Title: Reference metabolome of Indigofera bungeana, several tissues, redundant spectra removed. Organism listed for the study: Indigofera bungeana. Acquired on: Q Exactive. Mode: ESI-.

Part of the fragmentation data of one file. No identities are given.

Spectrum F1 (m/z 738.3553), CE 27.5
strong (>30%): 61.987

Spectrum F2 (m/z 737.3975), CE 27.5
strong (>30%): 61.987 209.118
medium (5-30%): 59.013 71.012 85.028 113.023 125.024 210.121 227.129 253.093
weak (<5%): 73.028 83.049 89.023 96.959 101.023 137.023 163.112 169.123

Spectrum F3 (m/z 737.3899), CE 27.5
strong (>30%): 285.077 315.124
medium (5-30%): 125.023 149.023 164.047 269.082 270.053 300.100 316.127
weak (<5%): 78.958 135.044 163.039 293.214

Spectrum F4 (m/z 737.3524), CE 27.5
strong (>30%): 61.987 209.118 223.134
medium (5-30%): 59.012 71.013 73.028 80.964 96.959 125.023 140.885 169.013 197.117 211.134 227.129 253.092 291.197 309.207 459.221 737.347
weak (<5%): 57.023 58.968

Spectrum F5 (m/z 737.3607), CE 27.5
strong (>30%): 201.113 209.118 705.333 737.362
medium (5-30%): 57.033 59.013 71.013 72.992 75.008 83.049 85.028 87.008 89.023 96.959 99.007 113.023 125.024 137.024 227.127 661.309 687.324 688.331 693.335 706.337 719.348
weak (<5%): 83.013 95.013 101.023 103.003 134.037 169.014 171.102 175.025 193.050 210.121 487.149

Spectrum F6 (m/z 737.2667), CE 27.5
strong (>30%): 134.036 149.060 178.026 193.050 487.146 737.260
medium (5-30%): 59.013 71.013 72.992 85.028 99.008 113.023 125.023 137.023 209.118 223.134 267.123 488.149
weak (<5%): 75.007 87.007 89.023 101.023 139.038 175.038 194.053 469.133 693.299

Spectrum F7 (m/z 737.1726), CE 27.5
strong (>30%): 125.023 169.013 289.072 441.083
medium (5-30%): 109.028 137.023 245.082
weak (<5%): 123.044 151.039 193.014 203.071 271.061 442.086

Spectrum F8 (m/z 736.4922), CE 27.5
strong (>30%): 78.958 277.217 279.233 736.494
medium (5-30%): 62.040 152.995 199.860 206.885 280.237 309.218 358.310 616.718

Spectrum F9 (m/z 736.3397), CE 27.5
strong (>30%): 61.987

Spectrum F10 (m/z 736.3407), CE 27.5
strong (>30%): 61.987
medium (5-30%): 397.135
weak (<5%): 59.013 71.013 211.133 277.217 278.221 289.181 398.138

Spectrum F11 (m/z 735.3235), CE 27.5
strong (>30%): 207.066
medium (5-30%): 59.012 113.023 485.239
weak (<5%): 71.012 85.028 131.049 149.060 208.069 527.249

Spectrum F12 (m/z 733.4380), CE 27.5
strong (>30%): 255.233 715.427 733.438
medium (5-30%): 59.012 71.013 72.992 75.007 85.028 87.008 95.013 99.008 113.023 201.113 209.118 256.237 689.412 716.431
weak (<5%): 57.033 89.023 117.018 175.024 505.301

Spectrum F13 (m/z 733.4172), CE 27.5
strong (>30%): 223.133 291.197
medium (5-30%): 59.013 111.080 195.138 205.123 224.138 253.093 292.200 459.223 527.288
weak (<5%): 71.012 89.023 101.023 167.107 235.082

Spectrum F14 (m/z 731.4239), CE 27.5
strong (>30%): 255.233 713.411 731.422
medium (5-30%): 59.012 71.012 72.992 75.008 85.028 87.008 99.008 113.024 125.096 171.101 181.122 199.133 207.102 225.113 256.236 281.248 687.393 714.421
weak (<5%): 57.033 73.028 78.958 89.023 95.012 103.002 115.002 117.018 163.112 199.097 243.124 555.393

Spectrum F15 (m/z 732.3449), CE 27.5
strong (>30%): 61.987

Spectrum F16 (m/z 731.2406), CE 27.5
strong (>30%): 125.023 169.013
medium (5-30%): 59.013 168.006 331.067 445.098 627.229 671.219 731.240
weak (<5%): 124.015 170.017 181.123 463.108

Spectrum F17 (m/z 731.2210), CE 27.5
strong (>30%): 88.987 555.188
medium (5-30%): 60.992 87.008 89.023 481.151 482.156 514.150 540.167 556.191 572.154 659.236
weak (<5%): 497.181 660.237

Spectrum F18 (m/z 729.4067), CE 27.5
strong (>30%): 59.013
medium (5-30%): 71.012 73.028 85.028 101.023 315.182
weak (<5%): 522.482

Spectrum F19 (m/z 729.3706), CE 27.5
strong (>30%): 201.113 209.118 309.207
medium (5-30%): 59.012 197.118 223.134 227.129 253.093 291.197
weak (<5%): 71.012 89.023 101.023 111.080 125.096 127.112 171.102 202.116 211.133 235.082

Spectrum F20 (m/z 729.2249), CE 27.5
strong (>30%): 125.023 169.013
medium (5-30%): 59.013 168.005 445.098 463.109 625.214 669.204 729.224
weak (<5%): 124.016 170.017 331.067

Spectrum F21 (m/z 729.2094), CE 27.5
strong (>30%): 124.016 139.039
medium (5-30%): 59.013 71.013 89.023 123.008 138.031 203.055 283.082 341.109 343.104
weak (<5%): 101.023 113.023 119.034 140.043 179.055

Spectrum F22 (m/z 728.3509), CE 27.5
strong (>30%): 61.987

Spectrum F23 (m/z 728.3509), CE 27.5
strong (>30%): 61.987

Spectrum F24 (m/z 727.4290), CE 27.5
strong (>30%): 171.102 277.217
medium (5-30%): 59.012 78.958 253.093 255.233
weak (<5%): 152.995 172.105 278.220

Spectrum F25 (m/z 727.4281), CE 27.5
strong (>30%): 171.102 277.217 281.249
medium (5-30%): 59.012 209.118 235.082 253.093 278.220
weak (<5%): 71.012

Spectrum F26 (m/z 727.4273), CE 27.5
strong (>30%): 59.013 169.123 171.102 277.217 727.428
medium (5-30%): 71.012 84.950 125.023 278.222 556.192 557.194 643.233 675.225 709.412
weak (<5%): 78.958 82.953 85.028 87.008 89.024 101.024 113.023 127.112 151.112 152.994 161.044 169.013 235.081 253.092 281.247 482.153 483.156 515.150

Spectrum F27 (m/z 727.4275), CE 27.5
strong (>30%): 59.013 169.123 171.102 277.217 727.427
medium (5-30%): 71.012 709.414
weak (<5%): 89.023 101.023 151.111 172.105 231.123 253.092 278.220 467.213

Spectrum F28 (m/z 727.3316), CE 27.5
strong (>30%): 59.013 201.112 293.212 415.146 727.336
medium (5-30%): 61.987 69.957 69.961 71.013 78.958 82.953 87.007 88.987 89.023 96.959 101.023 113.024 121.028 125.024 137.023 161.045 169.013 199.134 209.118 211.133 227.127 253.093 289.182 294.216 295.339 326.338 369.245 397.136 518.664 691.350

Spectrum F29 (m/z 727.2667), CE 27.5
strong (>30%): 125.024 183.138 727.266
medium (5-30%): 57.033 59.013 71.013 72.992 75.008 85.028 87.007 89.023 99.008 109.028 113.023 137.023 151.039 161.024 165.128 169.013 177.019 227.128 249.061 267.072 285.041 289.072 407.076 415.199 418.032 423.072 449.087 551.235 575.119 576.124 623.105
weak (<5%): 95.013 419.039

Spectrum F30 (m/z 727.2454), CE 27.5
strong (>30%): 108.021 152.011 167.034 443.119
medium (5-30%): 59.013 78.958 123.044 179.107 444.123 461.130 667.224 727.247
weak (<5%): 71.012 125.023 223.097 623.237
